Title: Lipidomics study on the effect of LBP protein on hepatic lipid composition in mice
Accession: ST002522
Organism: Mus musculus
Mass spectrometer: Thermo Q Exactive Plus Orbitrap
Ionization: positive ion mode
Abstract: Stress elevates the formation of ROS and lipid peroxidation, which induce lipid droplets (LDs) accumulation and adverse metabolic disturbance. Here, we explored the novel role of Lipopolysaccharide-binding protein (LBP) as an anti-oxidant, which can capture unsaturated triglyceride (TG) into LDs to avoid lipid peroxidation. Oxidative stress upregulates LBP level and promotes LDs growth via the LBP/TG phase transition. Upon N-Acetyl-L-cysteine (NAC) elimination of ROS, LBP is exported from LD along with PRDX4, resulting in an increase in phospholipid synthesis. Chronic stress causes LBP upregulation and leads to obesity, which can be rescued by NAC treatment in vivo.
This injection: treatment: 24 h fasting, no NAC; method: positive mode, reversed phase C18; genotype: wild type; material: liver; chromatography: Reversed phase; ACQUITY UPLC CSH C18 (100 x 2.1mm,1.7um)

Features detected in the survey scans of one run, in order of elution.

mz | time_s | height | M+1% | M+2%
783.6368 | 588 | 5.6e6 | 49 | -
1628.1572 | 589 | 5.1e6 | 82 | -
814.5333 | 589 | 4.1e6 | 62 | -
930.6033 | 589 | 4.0e6 | - | -
1552.1289 | 590 | 1.7e7 | 91 | -
893.6722 | 590 | 3.2e6 | 65 | -
848.6148 | 591 | 6.8e6 | 46 | -
708.5552 | 591 | 6.5e6 | 67 | -
1692.1394 | 591 | 6.1e6 | 94 | -
582.5079 | 592 | 1.1e7 | 45 | -
605.5502 | 592 | 2.9e6 | - | -
806.5677 | 593 | 1.7e7 | - | -
783.5725 | 593 | 1.2e7 | - | -
832.5818 | 593 | 7.6e6 | 51 | -
764.5211 | 593 | 6.9e6 | - | -
361.2727 | 593 | 5.4e6 | - | -
862.6287 | 593 | 2.8e6 | - | -
756.5532 | 593 | 2.6e6 | - | -
1569.1631 | 593 | 2.3e6 | - | -
818.6042 | 595 | 1.6e7 | 55 | -
809.6518 | 595 | 9.1e6 | - | -
750.5439 | 595 | 5.0e6 | 63 | -
1546.1751 | 596 | 1.5e7 | 73 | 42
794.6008 | 596 | 4.0e6 | - | -
787.0177 | 598 | 3.9e6 | - | -
393.2931 | 598 | 2.9e6 | - | -
393.0426 | 598 | 2.9e6 | - | -
301.2234 | 599 | 9.0e6 | - | -
786.1926 | 599 | 6.5e6 | - | -
692.5214 | 599 | 5.8e6 | 40 | -
667.5297 | 599 | 5.7e6 | 33 | -
633.5285 | 599 | 1.7e6 | - | -
797.5855 | 600 | 7.5e6 | - | -
786.7327 | 600 | 6.0e6 | - | -
1343.9287 | 600 | 5.4e6 | - | -
787.9961 | 600 | 2.5e6 | - | -
723.5108 | 600 | 2.5e6 | - | -
750.5592 | 601 | 1.1e7 | 52 | 24
748.5844 | 601 | 9.2e6 | - | -
301.2298 | 601 | 9.2e6 | - | -
708.5122 | 601 | 7.7e6 | 42 | -
564.5339 | 601 | 3.7e6 | - | -
736.5410 | 601 | 2.6e6 | - | -
1504.1296 | 602 | 1.5e7 | 88 | 57
726.5427 | 602 | 7.8e6 | - | -
785.5865 | 602 | 5.0e6 | - | -
740.5202 | 602 | 4.8e6 | 42 | -
756.5526 | 602 | 3.7e6 | 64 | -
776.5585 | 602 | 3.6e6 | - | -
1634.2046 | 602 | 3.2e6 | 116 | -
832.5810 | 602 | 2.3e6 | - | -
812.5410 | 602 | 2.1e6 | - | -
876.5937 | 603 | 1.3e7 | 59 | -
809.6505 | 603 | 9.6e6 | - | -
577.5179 | 603 | 4.8e6 | - | -
708.5533 | 603 | 4.7e6 | 48 | -
573.4864 | 603 | 3.7e6 | - | -
311.2571 | 603 | 3.7e6 | - | -
765.5256 | 603 | 3.0e6 | - | -
591.4981 | 603 | 2.7e6 | - | -
733.6208 | 604 | 1.2e7 | 37 | -
1486.0812 | 605 | 1.6e7 | 77 | 41
738.5418 | 605 | 8.6e6 | 44 | -
1560.0960 | 605 | 5.2e6 | 99 | -
790.5333 | 606 | 7.1e6 | - | -
1528.1275 | 606 | 3.0e6 | 97 | -
1527.1152 | 606 | 1.8e6 | - | -
820.6192 | 608 | 1.6e7 | 56 | -
796.6197 | 608 | 1.2e7 | 50 | 13
769.6383 | 608 | 5.8e6 | - | -
869.6718 | 608 | 5.6e6 | 40 | -
855.6583 | 608 | 1.8e6 | 77 | -
384.2697 | 609 | 2.8e6 | - | -
384.0188 | 609 | 2.7e6 | 52 | -
384.0337 | 609 | 1.5e6 | - | -
718.5740 | 610 | 1.6e7 | 47 | -
634.2599 | 610 | 1.6e6 | - | -
768.6348 | 611 | 1.5e7 | - | -
662.5713 | 611 | 4.5e6 | 46 | -
634.8317 | 611 | 2.2e6 | - | -
1562.1116 | 612 | 1.8e7 | 96 | 48
634.5896 | 612 | 5.1e6 | - | -
791.6123 | 612 | 4.1e6 | - | -
1541.1131 | 612 | 2.9e6 | - | -
263.2362 | 612 | 2.2e6 | - | -
822.6344 | 613 | 1.0e7 | 46 | -
771.6336 | 613 | 4.2e6 | 47 | -
1482.9021 | 613 | 2.6e6 | 95 | -
772.5816 | 614 | 1.1e7 | 42 | -
1604.1601 | 614 | 4.3e6 | 126 | 89
655.4692 | 614 | 4.0e6 | - | -
683.5437 | 614 | 2.6e6 | - | -
209.1506 | 614 | 1.8e6 | - | -
1526.1123 | 614 | 1.6e6 | - | -
1456.8861 | 615 | 1.0e7 | 80 | 33
791.5371 | 615 | 3.6e6 | - | -
203.1504 | 616 | 8.5e6 | 16 | -
203.1565 | 616 | 5.1e6 | - | -
1624.2205 | 616 | 4.8e6 | - | -
203.4012 | 616 | 4.3e6 | - | -
1542.1413 | 616 | 2.9e6 | 90 | -
203.4073 | 616 | 2.7e6 | - | -
1598.2076 | 616 | 2.2e6 | 99 | -
335.2571 | 617 | 2.5e6 | - | -
1557.1620 | 618 | 7.9e6 | 47 | 22
1518.1409 | 619 | 3.4e6 | 87 | -
1520.0983 | 620 | 8.9e6 | 99 | 65
1530.1408 | 620 | 3.7e6 | 79 | -
845.6721 | 620 | 3.4e6 | 49 | -
1464.1316 | 620 | 2.7e6 | - | -
802.5749 | 620 | 2.2e6 | - | -
595.5850 | 620 | 2.1e6 | - | -
831.6547 | 620 | 2.1e6 | - | -
1496.1012 | 621 | 8.8e6 | 102 | 48
1568.1600 | 621 | 5.1e6 | 112 | 47
1550.1133 | 621 | 4.7e6 | 141 | 85
1504.1238 | 621 | 2.5e6 | 58 | -
744.1851 | 621 | 1.9e6 | - | -
206.1561 | 621 | 1.2e6 | - | -
797.6529 | 622 | 1.6e7 | 51 | 17
766.5345 | 622 | 9.4e6 | 38 | -
829.6777 | 622 | 2.3e6 | - | -
301.2322 | 622 | 2.2e6 | - | -
206.1506 | 622 | 2.0e6 | - | -
884.5998 | 622 | 1.7e6 | - | -
1503.1158 | 622 | 1.6e6 | - | -
771.6346 | 623 | 5.8e6 | 45 | -
850.6299 | 623 | 5.7e6 | 63 | -
613.4786 | 623 | 1.3e6 | - | -
584.5603 | 624 | 2.1e6 | - | -
872.7673 | 624 | 2.0e6 | - | -
846.5965 | 624 | 1.8e6 | - | -
703.5743 | 624 | 1.0e6 | - | -
385.2728 | 625 | 9.3e6 | 30 | -
679.4698 | 625 | 7.0e6 | - | -
862.6301 | 625 | 5.5e6 | - | -
791.5375 | 625 | 2.0e6 | - | -
680.4766 | 626 | 5.7e6 | - | -
672.5557 | 626 | 5.4e6 | 44 | -
623.5036 | 626 | 2.6e6 | 56 | -
836.5424 | 626 | 1.6e6 | - | -
363.2885 | 627 | 4.2e6 | - | -
625.5179 | 627 | 2.6e6 | - | -
601.4805 | 627 | 2.1e6 | - | -
632.5251 | 627 | 1.8e6 | - | -
566.5492 | 627 | 1.4e6 | - | -
717.5263 | 627 | 1.2e6 | - | -
719.5411 | 627 | 9.8e5 | - | -
552.5339 | 628 | 1.5e7 | 31 | 7
596.5242 | 628 | 1.0e7 | 39 | -
534.5235 | 628 | 7.9e6 | 44 | -
681.4853 | 628 | 5.3e6 | - | -
820.5827 | 628 | 4.6e6 | 62 | -
311.2361 | 628 | 4.0e6 | - | -
649.5185 | 628 | 4.0e6 | 65 | -
688.5862 | 628 | 3.5e6 | 60 | -
594.5819 | 628 | 3.3e6 | - | -
646.5402 | 628 | 3.1e6 | 29 | -
293.2255 | 628 | 1.7e6 | - | -
743.5403 | 628 | 1.3e6 | - | -
523.4498 | 628 | 1.2e6 | - | -
283.2050 | 628 | 1.1e6 | - | -
520.5077 | 628 | 1.0e6 | - | -
541.4612 | 628 | 9.7e5 | - | -
822.6356 | 629 | 1.5e7 | 46 | -
818.6015 | 629 | 3.0e6 | 72 | -
1526.1109 | 629 | 2.6e6 | 77 | -
538.5182 | 629 | 1.6e6 | - | -
810.6441 | 629 | 1.2e6 | - | -
274.2734 | 629 | 1.0e6 | - | -
705.4844 | 630 | 1.2e7 | 55 | 18
770.6046 | 630 | 7.1e6 | 41 | -
540.5339 | 630 | 5.2e6 | - | -
641.5495 | 630 | 1.9e6 | - | -
731.6057 | 630 | 1.0e6 | - | -
754.5724 | 631 | 1.4e7 | 51 | -
832.5822 | 631 | 3.4e6 | - | -
804.5889 | 631 | 1.6e6 | - | -
898.7825 | 631 | 1.3e6 | - | -
766.6097 | 632 | 1.8e7 | 49 | 12
653.5498 | 632 | 3.3e6 | - | -
1576.1281 | 632 | 2.1e6 | 74 | -
764.5715 | 632 | 2.0e6 | - | -
902.8133 | 632 | 1.6e6 | - | -
736.5861 | 633 | 1.0e7 | 54 | 16
888.6456 | 633 | 4.2e6 | 72 | -
200.1504 | 633 | 3.8e6 | - | -
1588.1248 | 633 | 3.0e6 | - | -
816.5491 | 633 | 2.9e6 | 75 | -
1562.1106 | 633 | 2.4e6 | 95 | -
200.1563 | 633 | 2.4e6 | - | -
1594.1739 | 633 | 2.3e6 | 112 | 81
200.4014 | 633 | 1.7e6 | - | -
1590.1380 | 633 | 1.5e6 | - | -
822.5957 | 634 | 8.9e6 | 50 | -
780.5860 | 634 | 8.8e6 | 42 | -
1564.1286 | 634 | 6.3e6 | 101 | 41
1538.1119 | 634 | 3.5e6 | 88 | -
1570.1729 | 634 | 2.4e6 | - | -
676.5270 | 634 | 2.0e6 | - | -
1633.1924 | 634 | 1.5e6 | - | -
1515.1181 | 634 | 1.4e6 | - | -
1569.1605 | 634 | 1.2e6 | - | -
200.4069 | 634 | 1.1e6 | - | -
792.5519 | 635 | 1.8e7 | - | -
1540.1258 | 635 | 5.8e6 | 94 | 41
860.6124 | 635 | 5.1e6 | 50 | -
629.5492 | 635 | 4.7e6 | 44 | -
627.4962 | 635 | 2.8e6 | 47 | -
209.6541 | 635 | 2.1e6 | - | -
1608.1913 | 635 | 2.0e6 | 122 | -
1582.1763 | 635 | 1.7e6 | 79 | -
884.6107 | 635 | 1.5e6 | - | -
209.6603 | 635 | 1.4e6 | - | -
209.9054 | 635 | 1.1e6 | - | -
848.6517 | 636 | 7.0e6 | 50 | 12
597.4121 | 636 | 2.9e6 | 58 | -
833.5859 | 636 | 1.7e6 | - | -
578.5498 | 636 | 1.4e6 | - | -
1557.1632 | 636 | 1.3e6 | - | -
732.5533 | 637 | 1.1e7 | 44 | -
620.4879 | 637 | 2.5e6 | - | -
712.2349 | 637 | 1.9e6 | 57 | -
929.6282 | 637 | 1.3e6 | - | -
850.7823 | 637 | 1.2e6 | - | -
781.5536 | 637 | 1.1e6 | - | -
901.8026 | 637 | 9.8e5 | - | -
702.5426 | 638 | 1.5e7 | 45 | -
1522.1154 | 638 | 4.3e6 | 79 | 43
715.5264 | 638 | 2.1e6 | - | -
1504.1083 | 639 | 6.5e6 | 95 | 51
774.5403 | 639 | 5.1e6 | 52 | -
611.5400 | 639 | 2.7e6 | 40 | -
1520.1003 | 639 | 1.8e6 | 103 | -
502.2918 | 639 | 1.3e6 | - | -
853.6767 | 639 | 1.3e6 | - | -
1546.1167 | 639 | 1.2e6 | 95 | -
1496.1006 | 639 | 1.1e6 | - | -
864.6419 | 640 | 1.7e7 | 47 | 12
1534.1182 | 640 | 8.2e6 | 116 | 59
804.5505 | 640 | 3.8e6 | 51 | -
641.5497 | 640 | 3.3e6 | 36 | -
1552.1269 | 640 | 2.2e6 | 86 | -
1530.1315 | 640 | 2.1e6 | 84 | -
799.6384 | 640 | 2.1e6 | - | -
747.6402 | 640 | 2.0e6 | 37 | -
716.5942 | 640 | 1.7e6 | 49 | -
1561.1330 | 640 | 1.5e6 | 126 | -
765.5741 | 640 | 1.3e6 | - | -
1510.1203 | 640 | 1.3e6 | - | -
794.6029 | 640 | 1.3e6 | - | -
1512.1243 | 640 | 1.0e6 | - | -
496.3388 | 640 | 1.0e6 | - | -
808.5795 | 641 | 1.3e7 | 40 | -
642.5818 | 641 | 3.4e6 | 49 | -
624.5721 | 641 | 1.7e6 | - | -
1550.1170 | 641 | 1.6e6 | 67 | -
301.2153 | 642 | 1.3e7 | 23 | -
574.4821 | 642 | 2.8e6 | - | -
1178.7606 | 642 | 2.7e6 | 61 | -
900.7985 | 642 | 1.8e6 | - | -
834.6365 | 642 | 1.2e6 | 63 | -
1209.7302 | 642 | 1.1e6 | 78 | -
1188.7514 | 643 | 1.0e7 | 39 | -
648.5561 | 643 | 8.0e6 | 46 | -
1161.7335 | 643 | 2.1e6 | - | -
1544.1649 | 643 | 1.5e6 | - | -
337.2728 | 645 | 1.3e7 | 20 | -
785.5837 | 645 | 8.8e6 | - | -
714.6033 | 645 | 6.8e6 | 53 | -
707.5013 | 645 | 3.5e6 | 47 | -
523.4497 | 645 | 1.9e6 | - | -
541.4603 | 645 | 1.6e6 | - | -
1515.1512 | 645 | 1.5e6 | - | -
1532.1463 | 645 | 1.1e6 | - | -
691.5259 | 646 | 1.7e7 | 47 | 12
669.5448 | 646 | 1.7e7 | 50 | 12
1524.1915 | 646 | 5.4e6 | 59 | 32
807.6336 | 646 | 4.8e6 | 44 | -
389.3039 | 646 | 4.0e6 | 38 | -
944.7010 | 646 | 3.7e6 | 52 | -
651.5341 | 646 | 2.0e6 | - | -
1487.9274 | 646 | 1.4e6 | 89 | -
639.4952 | 646 | 1.4e7 | 41 | -
1470.9013 | 646 | 7.0e6 | 88 | 40
1550.2039 | 646 | 5.4e6 | 95 | 46
850.6273 | 646 | 3.5e6 | 48 | -
301.2309 | 646 | 1.8e6 | - | -
313.2728 | 648 | 1.4e7 | 23 | -
617.5133 | 648 | 1.3e7 | 40 | 12
781.6205 | 648 | 1.0e7 | 36 | -
599.5027 | 648 | 9.6e6 | 38 | -
918.6850 | 648 | 7.6e6 | 61 | 18
742.6101 | 648 | 5.4e6 | 47 | -
1547.2468 | 648 | 3.5e6 | 118 | 53
704.5567 | 648 | 2.2e6 | 44 | -
656.4727 | 648 | 1.9e6 | - | -
824.6532 | 648 | 1.8e6 | - | -
1187.7486 | 649 | 1.5e7 | - | -
826.6302 | 649 | 1.3e7 | 48 | 15
361.2728 | 649 | 5.5e6 | 19 | -
625.5177 | 649 | 3.9e6 | 52 | -
287.2359 | 649 | 1.8e6 | - | -
589.4794 | 649 | 1.1e6 | - | -
269.2257 | 649 | 1.1e6 | - | -
681.4843 | 650 | 6.1e6 | 26 | -
584.5235 | 650 | 4.4e6 | 33 | -
301.2266 | 650 | 3.1e6 | - | -
387.2881 | 650 | 2.7e6 | - | -
1556.1575 | 650 | 1.2e6 | 138 | 95
1206.7817 | 651 | 5.9e6 | - | -
822.6333 | 651 | 1.9e6 | - | -
1190.7598 | 651 | 1.6e6 | - | -
780.5892 | 652 | 8.2e6 | - | -
1546.1757 | 652 | 2.9e6 | - | -
826.5684 | 652 | 2.5e6 | - | -
878.6127 | 652 | 1.0e6 | - | -
1584.1923 | 653 | 4.5e6 | 97 | -
766.5734 | 653 | 3.7e6 | 45 | -
1599.2804 | 653 | 3.5e6 | 90 | -
1626.2353 | 653 | 3.3e6 | 85 | -
301.2229 | 653 | 2.8e6 | - | -
846.5964 | 653 | 1.6e6 | - | -
1603.2381 | 653 | 1.4e6 | - | -
202.9134 | 654 | 6.6e6 | 17 | -
692.5299 | 654 | 4.0e6 | - | -
203.1642 | 654 | 3.6e6 | - | -
970.7152 | 654 | 2.5e6 | 62 | -
655.5661 | 654 | 2.4e6 | - | -
818.5645 | 654 | 2.3e6 | 55 | -
671.5502 | 654 | 1.9e6 | - | -
1592.1610 | 654 | 1.7e6 | 87 | -
209.6544 | 654 | 1.5e6 | - | -
833.6492 | 655 | 1.1e7 | 47 | 13
202.9194 | 655 | 4.3e6 | - | -
734.6046 | 655 | 2.7e6 | 36 | -
203.1703 | 655 | 2.2e6 | - | -
817.6783 | 655 | 1.7e6 | - | -
771.5711 | 656 | 9.1e6 | - | -
522.5965 | 656 | 3.9e6 | 50 | -
780.6246 | 656 | 3.4e6 | - | -
1169.7382 | 656 | 2.6e6 | 78 | -
860.6127 | 656 | 2.4e6 | 63 | -
695.5607 | 656 | 1.1e6 | - | -
807.6349 | 657 | 4.1e6 | 64 | -
872.6752 | 657 | 3.9e6 | - | -
1207.7845 | 657 | 1.8e6 | - | -
928.6238 | 657 | 1.5e6 | - | -
803.6626 | 657 | 9.8e5 | - | -
798.6341 | 658 | 2.8e6 | 46 | -
438.4658 | 658 | 1.6e6 | - | -
203.6548 | 658 | 1.5e6 | - | -
203.6601 | 658 | 9.8e5 | - | -
834.5991 | 659 | 1.8e7 | 63 | -
812.6105 | 659 | 1.0e7 | - | -
874.7837 | 659 | 7.9e6 | 62 | -
740.5213 | 659 | 7.9e6 | 36 | -
766.5349 | 659 | 7.7e6 | 40 | -
876.7990 | 659 | 5.8e6 | 65 | -
663.4534 | 659 | 5.8e6 | - | -
716.5222 | 659 | 5.2e6 | - | -
872.7690 | 659 | 4.5e6 | 67 | -
900.7994 | 659 | 4.0e6 | - | -
902.8127 | 659 | 3.9e6 | - | -
790.5358 | 659 | 3.8e6 | - | -
898.7834 | 659 | 3.5e6 | 63 | -
848.7674 | 659 | 3.3e6 | - | -
742.5368 | 659 | 3.2e6 | - | -
823.5992 | 659 | 2.1e6 | - | -
632.5233 | 659 | 2.0e6 | - | -
756.5505 | 659 | 1.6e6 | - | -
781.5558 | 659 | 1.6e6 | - | -
311.2572 | 659 | 1.5e6 | - | -
774.5970 | 659 | 1.4e6 | - | -
627.5337 | 659 | 1.3e6 | - | -
718.5415 | 659 | 1.1e6 | - | -
672.5565 | 660 | 8.8e6 | 51 | -
890.6607 | 660 | 3.4e6 | 65 | -
1230.7886 | 660 | 1.9e6 | - | -
1208.0011 | 661 | 1.6e7 | 79 | 29
538.5194 | 661 | 2.9e6 | - | -
872.6492 | 661 | 2.3e6 | - | -
301.2154 | 661 | 2.2e6 | - | -
263.2365 | 662 | 7.3e6 | 25 | -
267.2102 | 662 | 3.3e6 | - | -
339.2788 | 662 | 2.9e6 | - | -
730.5734 | 663 | 1.1e7 | 48 | -
588.5318 | 663 | 1.0e7 | 41 | -
245.2258 | 663 | 3.6e6 | - | -
264.2679 | 663 | 2.9e6 | - | -
846.6369 | 664 | 1.3e7 | 50 | 17
841.6453 | 664 | 7.0e6 | - | -
1234.0165 | 664 | 6.7e6 | 80 | -
698.5696 | 664 | 3.8e6 | 49 | -
720.5544 | 665 | 1.1e7 | 48 | -
778.5716 | 665 | 5.6e6 | 50 | -
793.6119 | 665 | 4.0e6 | 49 | -
828.6472 | 665 | 3.6e6 | 60 | -
640.6228 | 667 | 1.8e7 | 45 | 13
636.8523 | 667 | 5.2e6 | 39 | -
